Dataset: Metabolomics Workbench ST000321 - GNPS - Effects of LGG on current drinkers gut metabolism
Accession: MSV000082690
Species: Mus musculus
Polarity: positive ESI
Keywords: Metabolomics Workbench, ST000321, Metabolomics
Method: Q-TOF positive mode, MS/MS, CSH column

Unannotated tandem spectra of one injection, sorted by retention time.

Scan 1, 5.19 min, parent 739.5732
(86.100) 56
(146.979) 48
(289.883) 50
(516.516) 49
(534.520) 49
(556.509) 137
(557.515) 87
(680.499) 949
(681.497) 186
(739.575) 999

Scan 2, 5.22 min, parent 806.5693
(146.983) 137
(147.016) 32
(218.150) 55
(601.502) 69
(623.496) 229
(624.518) 62
(747.489) 359
(748.286) 40
(750.555) 77
(806.574) 999

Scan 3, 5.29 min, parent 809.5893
(98.981) 43
(124.996) 43
(184.073) 999
(185.079) 160
(809.586) 420

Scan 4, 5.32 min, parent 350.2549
(56.051) 308
(87.062) 999
(115.059) 133
(115.096) 433
(115.126) 72
(117.078) 132
(143.094) 97
(171.124) 190
(248.119) 109
(288.719) 191

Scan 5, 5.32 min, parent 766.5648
(60.080) 104
(184.072) 999
(184.156) 49
(185.076) 62
(226.943) 77
(393.294) 54
(625.512) 375
(626.526) 43
(766.575) 655

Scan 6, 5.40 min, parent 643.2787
(59.056) 999
(303.827) 515
(310.754) 314
(399.951) 312
(431.684) 356
(448.167) 324
(480.970) 521
(510.016) 426
(574.181) 710
(640.357) 398

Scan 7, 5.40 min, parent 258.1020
(55.005) 202
(55.054) 585
(93.059) 978
(106.066) 406
(110.058) 105
(186.047) 450
(194.044) 187
(197.944) 94
(240.078) 472
(258.102) 999

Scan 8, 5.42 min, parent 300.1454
(93.056) 147
(106.064) 999
(168.050) 108
(236.087) 149
(282.147) 54

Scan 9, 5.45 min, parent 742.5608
(44.049) 56
(184.073) 999
(601.518) 504
(602.516) 48
(742.571) 166

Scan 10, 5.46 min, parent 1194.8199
(187.149) 74
(731.398) 74
(785.357) 79
(787.500) 93
(841.419) 169
(911.487) 74
(953.577) 114
(954.525) 86
(1065.637) 50
(1194.820) 999

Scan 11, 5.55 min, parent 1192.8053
(259.169) 999
(260.171) 54
(989.567) 47
(1007.587) 249
(1008.596) 49
(1063.644) 224
(1101.684) 40
(1119.716) 151
(1175.788) 40
(1192.805) 142

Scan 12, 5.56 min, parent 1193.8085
(259.168) 999
(260.175) 126
(1007.582) 61
(1008.584) 132
(1063.645) 78
(1064.648) 130
(1120.714) 73
(1193.807) 117

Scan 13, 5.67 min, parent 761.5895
(184.073) 999
(185.076) 122
(761.585) 205

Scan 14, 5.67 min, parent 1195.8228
(563.225) 89
(619.276) 43
(675.353) 87
(729.281) 112
(730.301) 46
(731.411) 85
(787.460) 56
(841.407) 119
(897.468) 55
(1195.821) 999

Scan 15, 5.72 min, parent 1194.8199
(619.285) 41
(729.308) 73
(785.357) 123
(841.419) 192
(897.458) 36
(897.506) 35
(898.455) 38
(953.529) 103
(1036.664) 33
(1194.817) 999

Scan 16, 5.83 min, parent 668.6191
(188.900) 37
(283.262) 722
(284.263) 50
(311.292) 482
(311.669) 36
(455.326) 65
(471.850) 41
(666.477) 29
(668.618) 999

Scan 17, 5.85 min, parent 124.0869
(42.035) 999
(42.052) 181
(54.030) 181
(56.058) 222
(66.038) 469
(66.054) 193
(77.040) 106
(80.047) 243
(83.057) 126
(107.073) 158

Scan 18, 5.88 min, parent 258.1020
(47.038) 244
(47.058) 85
(53.941) 52
(83.899) 139
(93.051) 198
(106.066) 999
(132.064) 61
(133.014) 314
(168.052) 88

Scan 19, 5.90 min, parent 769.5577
(241.182) 53
(331.275) 59
(341.309) 129
(342.311) 77
(342.356) 54
(416.278) 55
(627.533) 236
(628.545) 999
(628.691) 76
(769.551) 77

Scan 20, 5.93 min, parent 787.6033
(71.073) 50
(86.094) 95
(184.072) 999
(184.200) 44
(185.069) 80
(727.667) 155
(727.762) 45
(787.605) 277

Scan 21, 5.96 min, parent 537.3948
(253.262) 41
(254.247) 92
(274.229) 32
(281.295) 125
(282.277) 473
(299.307) 228
(300.316) 42
(310.308) 96
(327.323) 44
(537.401) 999

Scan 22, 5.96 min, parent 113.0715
(44.050) 386
(45.035) 219
(69.044) 272
(91.968) 152
(93.935) 110
(95.058) 999
(95.102) 169

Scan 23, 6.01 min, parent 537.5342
(44.052) 46
(61.075) 40
(254.251) 49
(271.283) 64
(281.301) 204
(282.278) 999
(299.309) 373
(309.315) 43
(537.533) 136

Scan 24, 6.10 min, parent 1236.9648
(574.516) 999
(575.529) 103
(685.436) 934
(685.549) 92
(686.431) 48

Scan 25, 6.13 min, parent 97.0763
(42.034) 351
(50.051) 76
(56.050) 565
(56.075) 86
(75.945) 61
(97.074) 999

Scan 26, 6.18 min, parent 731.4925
(69.008) 146
(69.046) 999
(175.891) 139
(330.923) 64
(380.004) 46
(478.680) 57
(485.161) 66
(551.318) 79
(663.412) 63
(669.355) 58

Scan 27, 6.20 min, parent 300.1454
(45.034) 44
(84.960) 53
(106.066) 527
(106.137) 29
(137.013) 28
(151.153) 34
(207.032) 31
(228.110) 33
(282.135) 39
(300.143) 999

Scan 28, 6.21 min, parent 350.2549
(56.049) 241
(87.059) 247
(115.060) 147
(115.092) 999
(115.131) 86
(143.083) 168
(152.079) 62
(160.056) 234
(171.122) 257
(171.172) 70

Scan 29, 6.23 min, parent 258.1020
(93.058) 116
(106.065) 999
(107.068) 118
(133.014) 82
(168.046) 109
(186.055) 224
(194.045) 102
(194.212) 86
(224.048) 72
(242.057) 267

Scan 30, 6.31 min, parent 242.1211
(78.986) 61
(93.059) 77
(106.063) 999
(106.113) 69
(135.052) 79
(150.035) 103
(182.057) 58
(214.088) 76
(242.118) 153
